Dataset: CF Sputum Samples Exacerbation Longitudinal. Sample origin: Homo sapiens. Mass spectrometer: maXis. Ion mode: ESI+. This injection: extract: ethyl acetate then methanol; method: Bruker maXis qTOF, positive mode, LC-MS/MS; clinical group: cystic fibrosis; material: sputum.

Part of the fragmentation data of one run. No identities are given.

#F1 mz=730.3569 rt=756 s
730.348 100
686.442 79
226.953 40
685.443 33
307.304 30
250.992 28
592.515 27
352.884 25
126.137 25
374.801 24
415.874 24
327.109 23
339.295 23
158.966 22

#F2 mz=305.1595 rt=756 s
212.235 100
305.158 77
91.052 66
213.244 52
303.191 32
291.180 31
141.093 19

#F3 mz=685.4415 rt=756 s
685.440 100
226.951 80
618.517 44
617.517 30
578.921 29
310.933 28
232.157 27
392.943 27
547.269 26
618.561 26
625.465 26
344.131 25
553.249 25
216.923 24

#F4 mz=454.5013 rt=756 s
454.501 100
226.256 25
436.491 21
254.286 19
165.050 13
323.197 12
385.178 12
111.049 12
437.375 11
226.956 11
198.225 10
413.272 10
437.482 10
120.969 9

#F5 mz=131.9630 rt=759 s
118.065 100
117.059 61

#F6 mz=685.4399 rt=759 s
685.440 100
226.953 50
200.956 35
366.914 30
674.806 30
683.432 27
264.124 24
420.897 23
179.114 22
411.114 21
330.245 21
472.910 20
370.904 19
276.929 19

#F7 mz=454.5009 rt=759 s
454.501 100
282.320 28
254.292 24
202.217 23
198.227 20
227.251 18
366.102 17
388.129 17
255.282 17
258.281 15
325.147 14
373.261 14
219.104 13
382.426 13

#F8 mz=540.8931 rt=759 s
200.955 100
129.990 61
135.003 56
158.962 42
270.977 37
226.956 34
139.131 30
310.936 26
200.098 24
441.229 23
315.190 20
367.203 20
402.848 20
230.940 19

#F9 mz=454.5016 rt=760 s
454.505 100
254.289 48
226.253 22
436.489 21
202.147 19
256.288 17
258.275 17
371.161 16
250.941 16
285.106 16
301.146 16
317.207 15
437.491 13
198.222 12

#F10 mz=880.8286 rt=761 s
226.952 100
333.964 42
472.911 41
265.969 40
200.955 35
430.911 28
405.921 28
404.918 27
474.943 26
541.889 26
810.609 24
134.997 24
336.928 24
380.020 23

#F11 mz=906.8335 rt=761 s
634.877 100
226.954 68
770.859 63
498.915 58
430.919 43
362.928 39
566.896 35
703.870 28
771.879 23
265.968 22
431.923 18
822.314 18
243.945 17
767.600 17

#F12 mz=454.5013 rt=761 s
454.503 100
436.489 72
227.260 26
282.316 26
226.953 23
254.284 23
198.225 19
283.328 16
332.139 15
202.217 14
226.252 14
385.200 14
258.274 13
213.109 13
